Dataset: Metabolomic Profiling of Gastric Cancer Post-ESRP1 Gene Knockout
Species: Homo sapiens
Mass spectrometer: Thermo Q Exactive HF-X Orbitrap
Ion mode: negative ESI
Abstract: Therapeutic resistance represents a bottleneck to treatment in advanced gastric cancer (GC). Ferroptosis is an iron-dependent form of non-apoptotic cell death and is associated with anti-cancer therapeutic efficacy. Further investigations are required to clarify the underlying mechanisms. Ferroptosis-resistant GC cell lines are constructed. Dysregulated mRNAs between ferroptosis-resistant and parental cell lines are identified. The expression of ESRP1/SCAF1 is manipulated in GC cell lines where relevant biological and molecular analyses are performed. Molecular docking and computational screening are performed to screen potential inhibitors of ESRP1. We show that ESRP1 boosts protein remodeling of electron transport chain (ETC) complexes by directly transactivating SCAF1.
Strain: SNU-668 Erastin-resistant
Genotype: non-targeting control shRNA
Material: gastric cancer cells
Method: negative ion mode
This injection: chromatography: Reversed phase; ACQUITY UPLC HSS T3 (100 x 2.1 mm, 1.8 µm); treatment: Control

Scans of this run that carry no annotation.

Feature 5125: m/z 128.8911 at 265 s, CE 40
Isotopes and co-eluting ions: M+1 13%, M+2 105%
mz = [85.064, 88.039, 102.988, 128.891];
intensity = [23, 14, 41, 999];

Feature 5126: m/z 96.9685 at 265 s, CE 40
mz = [78.958, 79.956];
intensity = [999, 80];

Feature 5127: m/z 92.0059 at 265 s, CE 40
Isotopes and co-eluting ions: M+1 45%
mz = [56.603, 66.080];
intensity = [999, 885];

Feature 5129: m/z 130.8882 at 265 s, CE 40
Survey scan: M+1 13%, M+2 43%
mz = [85.065, 102.988, 115.919, 130.888];
intensity = [23, 59, 15, 999];

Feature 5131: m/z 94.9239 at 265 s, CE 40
mz = [65.912, 78.958, 79.956, 84.022, 94.924];
intensity = [47, 999, 98, 45, 579];

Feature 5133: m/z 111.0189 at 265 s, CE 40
mz = [110.925, 111.019];
intensity = [999, 532];

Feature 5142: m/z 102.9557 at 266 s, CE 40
mz = [56.250, 74.993, 92.959];
intensity = [361, 398, 999];

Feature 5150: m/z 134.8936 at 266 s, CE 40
mz = [55.946, 92.025, 99.925, 134.893];
intensity = [24, 111, 40, 999];

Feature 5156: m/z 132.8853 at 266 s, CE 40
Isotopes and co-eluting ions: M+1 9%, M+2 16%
mz = [92.024, 98.001, 132.886];
intensity = [106, 28, 999];

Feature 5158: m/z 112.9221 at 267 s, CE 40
mz = [75.755, 102.988, 112.922];
intensity = [99, 122, 999];

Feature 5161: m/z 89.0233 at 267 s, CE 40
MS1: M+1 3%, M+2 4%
mz = [71.013, 87.008, 89.023];
intensity = [23, 23, 999];

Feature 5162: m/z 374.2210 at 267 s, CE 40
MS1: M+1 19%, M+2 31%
mz = [215.260, 303.092, 343.802, 374.220];
intensity = [400, 593, 292, 999];

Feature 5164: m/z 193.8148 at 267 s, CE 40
mz = [61.987, 158.846, 160.841, 160.890, 193.814];
intensity = [24, 98, 999, 17, 40];

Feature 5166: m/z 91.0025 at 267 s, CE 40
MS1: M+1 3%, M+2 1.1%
mz = [55.567, 65.190];
intensity = [999, 984];

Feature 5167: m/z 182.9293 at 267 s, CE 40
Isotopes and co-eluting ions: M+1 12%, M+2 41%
mz = [61.987, 146.970, 182.929];
intensity = [999, 25, 505];

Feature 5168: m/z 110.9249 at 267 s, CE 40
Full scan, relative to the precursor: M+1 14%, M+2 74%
mz = [82.420, 86.092, 110.925];
intensity = [81, 92, 999];

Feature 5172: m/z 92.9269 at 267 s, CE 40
mz = [92.927];
intensity = [999];

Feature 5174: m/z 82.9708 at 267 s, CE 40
mz = [52.568, 80.113];
intensity = [931, 999];

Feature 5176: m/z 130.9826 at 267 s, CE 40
mz = [102.989, 103.001, 115.920];
intensity = [999, 229, 328];

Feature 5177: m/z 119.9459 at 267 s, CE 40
mz = [51.332, 61.987, 76.964, 92.959];
intensity = [71, 999, 111, 720];

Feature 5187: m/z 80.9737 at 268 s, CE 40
mz = [80.148, 80.916];
intensity = [32, 999];

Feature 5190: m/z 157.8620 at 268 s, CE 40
mz = [61.987, 70.998, 86.993, 102.988, 114.988, 125.872, 127.869, 130.983, 131.983, 157.863];
intensity = [372, 104, 169, 302, 174, 59, 24, 999, 61, 98];

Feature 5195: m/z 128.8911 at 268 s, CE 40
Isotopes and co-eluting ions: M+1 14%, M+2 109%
mz = [80.070, 102.987, 128.891];
intensity = [12, 34, 999];

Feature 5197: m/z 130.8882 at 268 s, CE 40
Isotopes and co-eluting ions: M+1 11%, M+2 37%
mz = [51.925, 102.988, 103.988, 130.888];
intensity = [12, 62, 15, 999];

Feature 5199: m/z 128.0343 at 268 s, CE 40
mz = [80.064, 88.040, 128.034];
intensity = [150, 117, 999];

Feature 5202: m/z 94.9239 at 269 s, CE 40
mz = [78.958, 79.956, 94.924];
intensity = [999, 91, 637];

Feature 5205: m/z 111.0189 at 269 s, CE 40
mz = [68.710, 106.532, 111.019];
intensity = [175, 180, 999];

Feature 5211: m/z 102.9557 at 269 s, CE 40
mz = [66.543];
intensity = [999];

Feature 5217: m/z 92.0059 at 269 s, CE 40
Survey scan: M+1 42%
mz = [86.128];
intensity = [999];

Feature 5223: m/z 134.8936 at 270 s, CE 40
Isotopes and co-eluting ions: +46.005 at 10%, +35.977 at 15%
mz = [92.024, 99.925, 134.894];
intensity = [92, 49, 999];

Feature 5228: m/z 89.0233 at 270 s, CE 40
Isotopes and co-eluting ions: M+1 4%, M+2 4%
mz = [71.013, 80.094, 87.008, 89.023];
intensity = [20, 9, 25, 999];

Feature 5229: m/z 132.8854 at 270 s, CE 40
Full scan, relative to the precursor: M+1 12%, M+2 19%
mz = [65.916, 92.025, 99.925, 107.035, 132.886];
intensity = [36, 118, 48, 51, 999];

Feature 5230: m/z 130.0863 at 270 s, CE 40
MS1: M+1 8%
mz = [70.927, 102.988, 130.086];
intensity = [74, 343, 999];

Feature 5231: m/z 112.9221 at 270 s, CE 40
mz = [68.191, 86.992, 102.987, 112.922];
intensity = [94, 100, 176, 999];

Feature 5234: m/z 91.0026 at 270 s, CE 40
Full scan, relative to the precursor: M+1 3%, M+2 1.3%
mz = [50.375, 56.696, 80.075];
intensity = [835, 999, 831];

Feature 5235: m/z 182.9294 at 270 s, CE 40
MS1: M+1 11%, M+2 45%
mz = [61.987, 146.970, 182.929];
intensity = [999, 19, 505];

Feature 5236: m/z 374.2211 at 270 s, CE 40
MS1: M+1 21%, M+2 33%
mz = [215.261, 260.949, 303.072, 374.221];
intensity = [670, 384, 566, 999];

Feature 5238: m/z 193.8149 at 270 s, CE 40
mz = [61.987, 158.846, 160.841, 193.815];
intensity = [28, 93, 999, 38];

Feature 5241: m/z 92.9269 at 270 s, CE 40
mz = [51.102, 54.531, 54.690, 63.028, 74.894, 92.927];
intensity = [55, 57, 54, 48, 66, 999];

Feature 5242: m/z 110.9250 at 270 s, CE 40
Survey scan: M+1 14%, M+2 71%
mz = [63.219, 78.803, 110.925];
intensity = [89, 97, 999];

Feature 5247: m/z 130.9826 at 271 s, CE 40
mz = [102.987, 115.919];
intensity = [999, 334];

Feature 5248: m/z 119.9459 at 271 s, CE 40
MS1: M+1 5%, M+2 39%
mz = [61.987, 76.963, 80.149, 92.959];
intensity = [999, 81, 84, 636];

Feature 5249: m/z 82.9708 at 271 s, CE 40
mz = [52.805, 54.486, 57.190, 65.068, 66.626, 69.185, 69.716, 71.248, 73.965, 77.679];
intensity = [869, 869, 849, 858, 786, 813, 867, 904, 789, 999];

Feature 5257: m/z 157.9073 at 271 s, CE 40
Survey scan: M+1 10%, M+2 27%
mz = [61.987, 70.998, 86.993, 102.988, 114.988, 125.872, 127.869, 130.983, 131.984, 157.907];
intensity = [425, 93, 184, 302, 198, 59, 27, 999, 62, 352];

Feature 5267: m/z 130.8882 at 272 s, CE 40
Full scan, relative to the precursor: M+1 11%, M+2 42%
mz = [102.988, 130.888];
intensity = [44, 999];

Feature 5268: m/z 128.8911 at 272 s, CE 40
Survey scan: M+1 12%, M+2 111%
mz = [102.987, 128.891];
intensity = [34, 999];

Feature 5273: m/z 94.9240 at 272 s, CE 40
mz = [78.958, 79.956, 94.924];
intensity = [999, 113, 662];

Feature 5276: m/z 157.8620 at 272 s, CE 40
mz = [61.987, 70.998, 86.993, 102.988, 114.988, 125.872, 127.869, 130.983, 131.984, 157.863];
intensity = [430, 98, 184, 316, 185, 71, 26, 999, 67, 106];

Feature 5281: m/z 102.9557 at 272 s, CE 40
mz = [58.069, 72.863, 74.993, 80.140, 92.959];
intensity = [519, 484, 557, 535, 999];

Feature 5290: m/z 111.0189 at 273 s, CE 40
mz = [60.766, 80.060, 89.544, 89.848, 111.019];
intensity = [156, 180, 169, 176, 999];

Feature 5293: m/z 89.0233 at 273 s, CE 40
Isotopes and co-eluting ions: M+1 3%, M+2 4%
mz = [71.013, 87.008, 89.023];
intensity = [16, 16, 999];

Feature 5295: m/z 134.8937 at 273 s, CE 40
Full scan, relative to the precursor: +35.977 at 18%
mz = [92.024, 99.925, 134.893];
intensity = [93, 40, 999];

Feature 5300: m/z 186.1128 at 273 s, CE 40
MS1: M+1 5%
mz = [61.987, 125.096, 125.872, 126.100, 139.872, 141.867, 141.891, 159.877, 167.906, 186.113];
intensity = [568, 638, 307, 115, 60, 835, 69, 93, 56, 999];

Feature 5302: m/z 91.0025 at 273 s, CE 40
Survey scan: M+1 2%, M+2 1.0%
mz = [67.298];
intensity = [999];

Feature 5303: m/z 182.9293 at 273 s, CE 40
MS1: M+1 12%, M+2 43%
mz = [61.987, 146.971, 182.929];
intensity = [999, 16, 514];

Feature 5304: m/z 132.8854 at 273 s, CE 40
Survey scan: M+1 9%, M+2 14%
mz = [92.025, 99.924, 107.035, 115.919, 132.886];
intensity = [85, 35, 37, 36, 999];

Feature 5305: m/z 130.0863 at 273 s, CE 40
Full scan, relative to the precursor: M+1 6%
mz = [85.065, 102.987, 121.061, 130.086];
intensity = [89, 366, 60, 999];

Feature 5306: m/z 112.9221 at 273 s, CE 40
mz = [64.573, 77.903, 81.510, 102.987, 112.922];
intensity = [113, 90, 114, 183, 999];

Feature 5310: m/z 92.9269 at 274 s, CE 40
mz = [77.560, 89.942, 92.927];
intensity = [51, 54, 999];

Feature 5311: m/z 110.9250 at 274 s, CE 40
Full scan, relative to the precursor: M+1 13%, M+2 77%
mz = [77.957, 80.143, 85.141, 91.328, 110.925];
intensity = [90, 104, 81, 99, 999];

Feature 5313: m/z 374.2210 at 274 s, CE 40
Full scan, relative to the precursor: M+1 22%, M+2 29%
mz = [94.745, 230.164, 374.223];
intensity = [285, 369, 999];

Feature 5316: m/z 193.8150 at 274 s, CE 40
mz = [61.987, 158.846, 160.841, 160.890, 193.815];
intensity = [27, 96, 999, 13, 39];

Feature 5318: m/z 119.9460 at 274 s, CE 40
mz = [61.987, 76.964, 92.959];
intensity = [999, 82, 498];

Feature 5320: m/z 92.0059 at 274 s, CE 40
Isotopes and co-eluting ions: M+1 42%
mz = [76.708];
intensity = [999];

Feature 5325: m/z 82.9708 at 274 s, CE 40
mz = [55.078, 67.086, 67.097, 68.100, 74.903, 78.871, 79.006, 80.090];
intensity = [999, 696, 854, 843, 689, 896, 815, 724];

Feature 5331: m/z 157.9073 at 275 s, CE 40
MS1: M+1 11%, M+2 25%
mz = [61.987, 70.998, 86.993, 102.988, 114.988, 115.919, 125.872, 130.983, 131.983, 157.907];
intensity = [507, 110, 186, 333, 197, 32, 61, 999, 61, 412];

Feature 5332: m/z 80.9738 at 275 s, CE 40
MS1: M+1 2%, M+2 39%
mz = [76.585];
intensity = [999];

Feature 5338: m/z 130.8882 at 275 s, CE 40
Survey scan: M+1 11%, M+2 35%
mz = [84.060, 85.064, 86.993, 102.988, 115.921, 130.888];
intensity = [9, 13, 14, 50, 11, 999];

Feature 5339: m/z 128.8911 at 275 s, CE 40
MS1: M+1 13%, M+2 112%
mz = [50.020, 102.987, 116.882, 128.891];
intensity = [11, 37, 12, 999];

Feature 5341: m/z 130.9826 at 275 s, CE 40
mz = [88.990, 102.988, 104.987, 115.919];
intensity = [247, 999, 277, 340];

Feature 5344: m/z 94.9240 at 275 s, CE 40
mz = [78.958, 79.956, 94.924];
intensity = [999, 91, 712];

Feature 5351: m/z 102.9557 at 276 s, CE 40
mz = [52.536, 62.798, 92.959, 99.994];
intensity = [469, 507, 999, 499];

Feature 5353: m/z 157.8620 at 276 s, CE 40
mz = [61.987, 70.998, 86.993, 102.988, 114.988, 115.920, 125.872, 130.983, 131.984, 157.863];
intensity = [456, 103, 179, 317, 187, 25, 60, 999, 65, 112];

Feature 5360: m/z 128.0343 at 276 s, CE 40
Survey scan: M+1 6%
mz = [55.508, 88.040, 128.034];
intensity = [166, 200, 999];

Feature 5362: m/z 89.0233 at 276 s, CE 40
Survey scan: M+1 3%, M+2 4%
mz = [71.013, 87.008, 89.023];
intensity = [23, 29, 999];

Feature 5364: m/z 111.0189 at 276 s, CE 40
mz = [50.391, 51.242, 111.019];
intensity = [135, 143, 999];

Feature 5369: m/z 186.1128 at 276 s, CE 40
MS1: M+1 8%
mz = [61.987, 61.994, 125.096, 125.873, 128.891, 141.867, 141.891, 143.864, 159.877, 186.113];
intensity = [694, 93, 550, 277, 101, 999, 98, 93, 140, 537];

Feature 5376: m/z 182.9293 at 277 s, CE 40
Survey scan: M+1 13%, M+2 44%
mz = [61.987, 146.970, 182.929];
intensity = [999, 23, 469];

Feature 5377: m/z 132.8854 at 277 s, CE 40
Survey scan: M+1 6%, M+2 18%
mz = [92.024, 132.885];
intensity = [75, 999];

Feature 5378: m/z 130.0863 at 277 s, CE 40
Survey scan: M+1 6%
mz = [85.064, 102.988, 130.086];
intensity = [56, 371, 999];

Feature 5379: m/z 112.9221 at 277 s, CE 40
mz = [102.988, 112.922];
intensity = [226, 999];

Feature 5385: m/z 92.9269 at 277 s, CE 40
mz = [67.466, 80.064, 92.927];
intensity = [51, 50, 999];

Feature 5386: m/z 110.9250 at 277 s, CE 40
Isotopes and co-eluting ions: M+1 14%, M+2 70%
mz = [110.925, 111.019];
intensity = [999, 481];

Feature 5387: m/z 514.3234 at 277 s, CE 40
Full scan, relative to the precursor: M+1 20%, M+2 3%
mz = [61.987, 115.052, 116.070, 291.200];
intensity = [999, 19, 22, 16];

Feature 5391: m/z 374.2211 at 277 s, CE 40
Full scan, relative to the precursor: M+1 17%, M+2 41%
mz = [144.872, 155.434, 237.214, 374.222];
intensity = [321, 251, 309, 999];

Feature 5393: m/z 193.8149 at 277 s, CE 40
mz = [61.987, 158.846, 160.841, 193.816];
intensity = [30, 92, 999, 40];

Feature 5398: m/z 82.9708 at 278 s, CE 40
mz = [66.122, 70.396];
intensity = [960, 999];

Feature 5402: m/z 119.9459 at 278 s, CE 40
mz = [61.987, 76.964, 92.959];
intensity = [999, 117, 689];

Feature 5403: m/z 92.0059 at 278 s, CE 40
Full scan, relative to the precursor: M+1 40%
mz = [70.206];
intensity = [999];

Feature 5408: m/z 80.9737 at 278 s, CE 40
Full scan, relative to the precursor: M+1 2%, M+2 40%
mz = [61.005, 63.571];
intensity = [934, 999];

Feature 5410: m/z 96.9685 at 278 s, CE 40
mz = [78.958, 79.956];
intensity = [999, 72];

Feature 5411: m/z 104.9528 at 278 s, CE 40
mz = [68.289, 77.387, 91.563, 92.959];
intensity = [410, 447, 365, 999];

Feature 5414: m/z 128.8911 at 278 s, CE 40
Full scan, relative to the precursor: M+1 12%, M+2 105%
mz = [102.987, 128.891];
intensity = [39, 999];

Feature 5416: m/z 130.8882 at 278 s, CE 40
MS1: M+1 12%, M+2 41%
mz = [83.933, 102.988, 115.919, 130.888];
intensity = [9, 43, 20, 999];

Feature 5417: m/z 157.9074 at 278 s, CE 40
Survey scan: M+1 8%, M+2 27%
mz = [61.987, 70.998, 86.993, 102.988, 103.989, 114.988, 125.873, 130.983, 131.984, 157.908];
intensity = [440, 102, 195, 325, 25, 194, 72, 999, 61, 394];

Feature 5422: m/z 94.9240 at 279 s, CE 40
mz = [78.958, 79.956, 94.924];
intensity = [999, 78, 702];

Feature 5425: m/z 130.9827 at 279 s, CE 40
mz = [58.972, 102.988, 103.990, 115.919];
intensity = [186, 999, 199, 369];

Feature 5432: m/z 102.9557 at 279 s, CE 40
mz = [56.444, 70.619, 81.598, 92.958];
intensity = [462, 457, 494, 999];

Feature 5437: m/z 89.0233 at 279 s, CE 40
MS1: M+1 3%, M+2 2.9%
mz = [52.030, 71.013, 87.007, 89.023];
intensity = [9, 20, 22, 999];

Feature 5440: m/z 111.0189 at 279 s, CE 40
mz = [58.823, 81.357, 111.019];
intensity = [121, 109, 999];
